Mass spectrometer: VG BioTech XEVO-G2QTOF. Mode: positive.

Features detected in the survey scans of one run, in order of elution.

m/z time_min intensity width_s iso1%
196.065 12.23 8.6e2 5 -
102.128 12.24 6.4e2 2 -
101.071 12.24 4.4e2 1 -
185.095 12.24 4.1e2 1 -
259.168 12.25 5.8e2 1 -
146.981 12.27 5.2e2 4 -
259.173 12.27 4.8e2 1 -
407.310 12.27 4.5e2 0 -
234.965 12.27 4.2e2 1 -
280.093 12.27 3.6e2 0 -
234.021 12.28 6.7e2 3 -
400.187 12.28 3.7e2 1 -
88.076 12.28 3.8e2 2 -
171.150 12.29 3.8e2 1 -
85.077 12.29 4.2e2 1 -
362.243 12.29 3.4e2 1 -
338.345 12.30 5.5e2 1 -
338.340 12.31 6.2e2 2 -
102.128 12.32 7.0e2 2 -
400.195 12.32 4.5e2 1 34
708.519 12.32 3.6e2 2 -
259.171 12.32 5.3e2 4 -
280.099 12.32 3.5e2 2 -
763.516 12.33 3.5e2 2 -
234.964 12.34 4.9e2 1 -
234.020 12.34 4.3e2 1 -
259.168 12.34 7.6e2 1 -
234.023 12.34 4.4e2 1 -
400.196 12.35 6.6e2 1 -
338.345 12.36 5.2e2 1 -
764.562 12.36 3.7e2 1 -
144.980 12.37 4.9e2 2 -
663.458 12.37 4.5e2 1 -
708.514 12.38 8.2e2 4 43
407.298 12.38 8.7e2 7 -
763.514 12.38 4.6e2 2 -
171.154 12.38 3.5e2 1 -
234.019 12.39 6.8e2 1 -
338.350 12.39 3.5e2 1 -
259.170 12.40 5.7e2 2 -
764.539 12.40 3.9e2 3 -
234.960 12.41 3.4e2 1 -
147.931 12.41 1.0e3 11 -
85.078 12.41 4.8e2 2 -
400.190 12.41 4.2e2 1 -
144.984 12.42 6.7e2 2 -
171.145 12.43 3.3e2 1 -
101.071 12.43 4.0e2 1 -
234.019 12.43 5.3e2 1 -
400.204 12.43 4.0e2 1 -
171.149 12.44 4.2e2 4 -
338.343 12.45 5.6e2 1 -
400.194 12.45 3.8e2 1 -
407.297 12.45 7.1e2 0 -
407.296 12.49 8.5e2 2 -
400.201 12.49 3.4e2 2 -
641.437 12.50 4.0e2 1 -
236.963 12.50 3.7e2 2 -
234.966 12.51 3.7e2 1 -
85.076 12.51 3.9e2 2 -
361.226 12.52 4.6e2 1 -
280.096 12.52 4.4e2 1 -
338.346 12.54 4.5e2 1 -
171.149 12.54 4.2e2 4 -
400.200 12.54 4.5e2 2 -
188.958 12.55 9.4e2 3 -
338.339 12.55 4.3e2 1 -
101.071 12.56 5.7e2 0 -
85.076 12.56 3.5e2 2 -
361.237 12.56 1.0e3 7 -
259.170 12.56 6.6e2 0 -
105.953 12.56 3.4e2 1 -
234.019 12.56 7.8e2 1 -
367.378 12.56 4.3e2 1 -
190.988 12.57 3.5e2 2 -
205.042 12.57 3.9e2 2 -
192.984 12.57 3.3e2 2 -
366.366 12.58 8.5e2 1 -
204.020 12.58 8.0e2 3 -
105.954 12.58 5.3e2 2 -
190.985 12.58 3.9e2 1 -
232.023 12.59 5.1e2 1 -
597.412 12.59 4.9e2 2 -
103.956 12.59 7.8e2 3 -
147.981 12.59 3.4e2 0 -
259.169 12.60 4.6e2 2 -
407.294 12.61 3.7e2 1 -
604.513 12.61 5.7e2 4 39
234.967 12.61 3.5e2 2 -
340.358 12.63 5.2e2 1 -
407.300 12.63 5.6e2 2 -
188.962 12.64 4.2e2 1 -
340.363 12.65 3.4e2 1 -
407.294 12.65 7.9e2 2 -
400.189 12.66 3.8e2 1 -
361.237 12.66 8.4e2 3 -
85.076 12.66 3.7e2 3 -
407.297 12.68 8.2e2 5 -
234.020 12.68 6.0e2 1 -
102.128 12.69 3.3e2 1 -
537.410 12.69 3.7e2 1 -
234.013 12.70 4.2e2 2 -
204.021 12.70 4.8e2 3 -
232.015 12.71 7.4e2 3 -
236.962 12.71 4.1e2 1 -
206.021 12.71 3.8e2 1 -
232.011 12.71 6.0e2 2 -
553.386 12.71 8.6e2 3 -
88.076 12.72 6.0e2 3 14
122.923 12.73 5.1e2 1 -
204.017 12.73 5.9e2 3 -
190.988 12.73 3.4e2 2 -
171.149 12.73 3.3e2 1 -
271.977 12.73 4.0e2 2 -
259.166 12.73 3.6e2 1 -
232.015 12.74 9.1e2 3 -
234.960 12.74 3.5e2 1 -
383.221 12.74 9.4e2 2 -
85.077 12.74 3.6e2 5 -
190.957 12.74 9.8e2 3 -
383.216 12.74 6.6e2 1 -
401.182 12.74 3.5e2 1 -
204.021 12.74 5.2e2 1 -
653.473 12.75 4.6e2 1 -
105.954 12.75 5.3e2 3 -
361.238 12.75 9.5e2 4 -
279.096 12.76 7.1e2 1 27
259.169 12.76 4.5e2 3 -
88.075 12.76 7.0e2 0 -
947.512 12.76 4.6e2 1 -
101.069 12.76 3.6e2 1 -
91.010 12.76 6.4e2 1 -
92.007 12.76 5.3e2 0 -
245.879 12.76 4.7e2 1 -
101.072 12.76 4.1e2 1 -
147.079 12.76 3.9e2 1 -
91.006 12.76 9.7e2 1 -
132.531 12.76 8.7e2 1 -
138.980 12.76 8.0e2 2 -
159.006 12.76 7.9e2 1 -
217.997 12.76 7.5e2 1 -
959.563 12.76 7.4e2 1 56
167.988 12.76 5.7e2 0 -
167.012 12.76 5.6e2 2 -
732.561 12.76 5.3e2 1 45
181.015 12.76 4.5e2 1 -
244.023 12.76 4.5e2 1 -
256.892 12.76 4.1e2 1 -
254.855 12.76 3.3e2 0 -
100.957 12.76 9.6e2 1 -
145.980 12.76 9.2e2 1 -
202.994 12.76 8.5e2 1 -
186.017 12.76 7.9e2 0 -
147.954 12.76 7.0e2 1 -
345.916 12.76 6.9e2 1 -
99.512 12.76 6.7e2 1 -
92.504 12.76 6.2e2 1 -
207.017 12.76 5.8e2 1 -
293.012 12.76 5.6e2 1 -
382.927 12.76 5.5e2 1 -
188.034 12.76 5.2e2 1 -
486.825 12.76 5.1e2 1 -
959.593 12.76 4.9e2 0 -
953.569 12.76 4.4e2 1 -
926.577 12.76 4.4e2 1 -
445.797 12.76 4.3e2 1 -
780.567 12.76 4.2e2 1 -
180.010 12.76 3.9e2 1 -
204.990 12.76 3.5e2 1 -
200.033 12.76 3.5e2 1 -
955.626 12.77 9.1e2 1 -
175.119 12.77 7.5e2 2 -
106.086 12.77 7.1e2 1 -
167.522 12.77 7.1e2 1 -
261.870 12.77 5.9e2 1 -
336.921 12.77 5.9e2 1 -
976.533 12.77 5.8e2 1 59
445.049 12.77 5.7e2 1 -
274.903 12.77 5.0e2 1 -
932.633 12.77 4.6e2 0 -
955.596 12.77 4.5e2 1 -
174.958 12.77 3.7e2 1 -
585.442 12.77 3.3e2 1 -
302.906 12.77 9.6e2 1 -
183.961 12.77 7.3e2 1 -
585.461 12.77 4.3e2 0 -
138.969 12.77 8.8e2 1 -
486.269 12.77 6.3e2 1 -
315.931 12.77 5.8e2 1 -
484.241 12.77 4.8e2 1 -
781.562 12.77 4.2e2 1 -
758.565 12.77 3.6e2 0 -
334.913 12.77 6.5e2 1 -
497.752 12.77 6.4e2 1 53
355.933 12.77 5.7e2 1 -
478.324 12.77 4.8e2 1 -
294.884 12.77 3.6e2 1 -
498.255 12.77 1.0e3 1 34
202.997 12.77 6.3e2 1 -
304.892 12.77 6.0e2 1 -
288.896 12.77 4.0e2 1 -
252.860 12.78 8.4e2 2 -
332.916 12.78 8.3e2 1 -
756.560 12.78 5.1e2 1 -
780.539 12.78 4.0e2 1 -
394.750 12.78 3.7e2 1 -
138.977 12.78 8.2e2 2 -
182.024 12.78 6.7e2 0 -
117.958 12.78 6.0e2 2 -
273.898 12.78 5.3e2 1 -
263.893 12.78 5.0e2 1 -
274.896 12.78 4.5e2 1 -
394.742 12.78 4.1e2 1 42
332.922 12.78 4.1e2 2 -
265.894 12.78 3.9e2 1 -
225.990 12.78 3.5e2 1 -
109.522 12.78 5.8e2 1 -
226.010 12.78 4.9e2 1 -
145.982 12.78 4.8e2 1 -
306.894 12.78 4.6e2 1 -
295.890 12.78 9.3e2 2 -
117.960 12.78 8.3e2 1 -
146.982 12.78 7.4e2 1 -
299.893 12.78 3.4e2 1 -
289.893 12.78 4.3e2 1 -
271.898 12.78 3.7e2 1 -
182.021 12.78 3.5e2 1 -
284.910 12.79 5.6e2 1 -
97.967 12.79 3.6e2 1 -
108.961 12.79 3.5e2 1 -
154.967 12.79 9.9e2 1 -
153.959 12.79 6.6e2 3 -
256.916 12.79 6.0e2 1 -
169.974 12.79 4.7e2 0 -
183.961 12.79 4.4e2 2 -
149.988 12.79 7.4e2 2 -
146.977 12.79 4.5e2 1 -
199.988 12.79 4.3e2 1 -
125.966 12.80 3.9e2 1 -
97.969 12.80 4.0e2 1 -
241.884 12.80 3.9e2 2 -
196.995 12.80 3.7e2 3 -
158.990 12.80 3.6e2 0 -
146.980 12.80 4.5e2 1 -
138.994 12.80 3.7e2 1 -
180.990 12.80 3.6e2 1 -
201.979 12.81 4.3e2 1 -
313.904 12.81 4.0e2 1 -
167.998 12.81 9.5e2 2 -
138.968 12.81 3.4e2 1 -
183.965 12.81 3.8e2 1 -
153.960 12.82 3.6e2 2 -
158.987 12.82 3.6e2 2 -
183.989 12.82 5.0e2 2 -
112.521 12.83 5.8e2 1 -
146.979 12.83 4.9e2 1 -
126.971 12.84 8.6e2 3 -
163.988 12.84 3.4e2 1 -
97.970 12.84 4.3e2 3 -
299.886 12.84 3.6e2 2 -
254.914 12.85 4.2e2 1 -
179.994 12.85 5.1e2 3 -
224.985 12.85 3.5e2 1 -
224.990 12.85 6.2e2 2 -
125.965 12.85 4.4e2 1 -
110.521 12.85 5.8e2 2 -
300.898 12.85 5.6e2 2 -
183.991 12.85 4.0e2 1 -
199.975 12.85 3.5e2 1 -
138.995 12.86 4.3e2 3 -
153.958 12.86 3.7e2 1 -
156.991 12.86 7.2e2 1 -
299.893 12.86 4.1e2 1 -
109.023 12.87 3.7e2 1 -
156.964 12.87 3.6e2 1 -
172.957 12.87 7.0e2 1 10
137.988 12.87 5.0e2 1 -
159.964 12.87 4.2e2 2 -
283.917 12.87 3.9e2 1 -
184.961 12.87 3.5e2 2 -
201.976 12.88 5.9e2 2 -
199.986 12.88 8.5e2 1 -
243.881 12.88 4.9e2 1 -
239.895 12.88 3.6e2 1 -
242.887 12.88 9.1e2 3 -
284.911 12.88 8.9e2 3 18
256.917 12.88 7.8e2 3 -
252.919 12.88 4.0e2 2 -
341.810 12.89 8.5e2 1 23
286.885 12.89 4.2e2 1 -
256.912 12.89 8.1e2 1 -
286.881 12.89 4.8e2 1 -
137.962 12.89 4.8e2 1 -
249.912 12.89 4.2e2 1 -
355.837 12.89 3.9e2 1 -
239.888 12.89 6.8e2 2 -
195.996 12.89 4.4e2 1 -
396.732 12.89 3.9e2 1 -
353.832 12.89 9.1e2 1 -
342.810 12.89 3.5e2 1 -
284.906 12.90 7.3e2 1 -
255.914 12.90 7.1e2 2 -
313.814 12.90 8.3e2 1 -
255.919 12.90 7.5e2 3 -
341.810 12.90 8.0e2 1 -
280.915 12.90 6.5e2 2 -
256.890 12.90 3.3e2 2 -
199.982 12.90 7.8e2 2 -
274.856 12.90 5.3e2 1 -
178.995 12.90 4.8e2 2 -
149.988 12.91 4.2e2 3 -
242.882 12.91 8.8e2 1 -
201.972 12.91 3.3e2 1 -
159.966 12.91 6.6e2 1 -
217.857 12.91 4.3e2 1 -
313.821 12.91 3.8e2 1 -
215.889 12.91 3.6e2 1 -
112.954 12.91 3.4e2 1 -
159.958 12.91 3.6e2 1 -
303.885 12.92 6.3e2 2 -
354.839 12.92 4.2e2 1 -
183.988 12.92 5.0e2 1 -
109.023 12.92 3.8e2 1 -
137.988 12.92 6.2e2 2 -
239.890 12.92 5.6e2 2 -
242.879 12.92 5.4e2 1 -
159.970 12.92 3.5e2 1 -
110.521 12.92 7.5e2 2 -
270.886 12.92 3.9e2 2 -
184.962 12.92 3.7e2 1 -
156.990 12.92 4.0e2 1 -
242.884 12.93 5.2e2 2 -
183.986 12.93 5.1e2 1 -
138.995 12.93 5.6e2 6 -
114.968 12.93 3.5e2 1 -
172.956 12.93 3.4e2 2 -
153.011 12.93 8.3e2 4 -
142.958 12.93 3.6e2 1 -
180.987 12.94 4.9e2 1 -
186.981 12.94 3.8e2 7 -
90.509 12.94 3.3e2 1 -
195.996 12.94 4.7e2 1 -
253.904 12.94 4.7e2 1 -
155.991 12.94 3.8e2 2 -
141.982 12.95 6.2e2 2 -
172.961 12.95 3.7e2 0 -
304.891 12.95 3.5e2 2 -
147.971 12.95 8.0e2 7 -
176.972 12.95 3.7e2 1 -
184.959 12.96 4.5e2 6 -
165.981 12.96 4.8e2 1 -
200.993 12.96 4.5e2 2 -
187.960 12.96 5.0e2 1 -
183.988 12.96 7.9e2 4 -
187.958 12.96 4.5e2 3 -
259.888 12.96 3.7e2 2 -
142.963 12.96 4.0e2 2 -
137.987 12.97 6.9e2 2 -
98.512 12.97 3.6e2 2 -
303.887 12.97 7.6e2 3 28
112.956 12.97 5.8e2 7 -
167.982 12.97 5.3e2 1 -
155.990 12.97 4.4e2 2 -
213.888 12.97 4.2e2 1 -
153.010 12.97 8.3e2 4 -
182.963 12.97 5.1e2 2 -
170.977 12.97 4.3e2 3 -
138.993 12.97 3.9e2 2 -
453.791 12.98 6.8e2 3 -
156.966 12.98 9.6e2 10 -
453.784 12.98 7.6e2 2 -
275.890 12.98 5.7e2 2 -
494.810 12.98 4.4e2 4 -
128.971 12.98 4.0e2 4 -
180.991 13.00 7.6e2 2 -
126.956 13.00 3.3e2 4 -
303.884 13.01 9.0e2 5 -
97.968 13.01 7.9e2 4 -
287.884 13.01 3.6e2 2 -
184.963 13.01 4.6e2 3 -
304.893 13.01 3.9e2 4 -
110.522 13.01 5.6e2 1 -
145.926 13.01 4.3e2 1 -
142.960 13.01 4.6e2 3 -
137.989 13.01 4.4e2 1 -
172.956 13.01 4.1e2 3 -
246.864 13.02 4.4e2 3 -
227.982 13.02 3.7e2 3 -
117.935 13.02 4.7e2 2 -
154.969 13.02 3.9e2 1 -
453.785 13.03 8.0e2 2 15
114.969 13.03 4.0e2 2 -
172.997 13.03 3.5e2 1 -
170.980 13.03 4.2e2 2 -
139.961 13.03 3.4e2 1 -
180.991 13.03 5.7e2 1 -
246.862 13.03 4.7e2 1 -
299.910 13.03 3.4e2 1 -
182.960 13.04 4.5e2 4 -
142.962 13.04 4.9e2 2 -
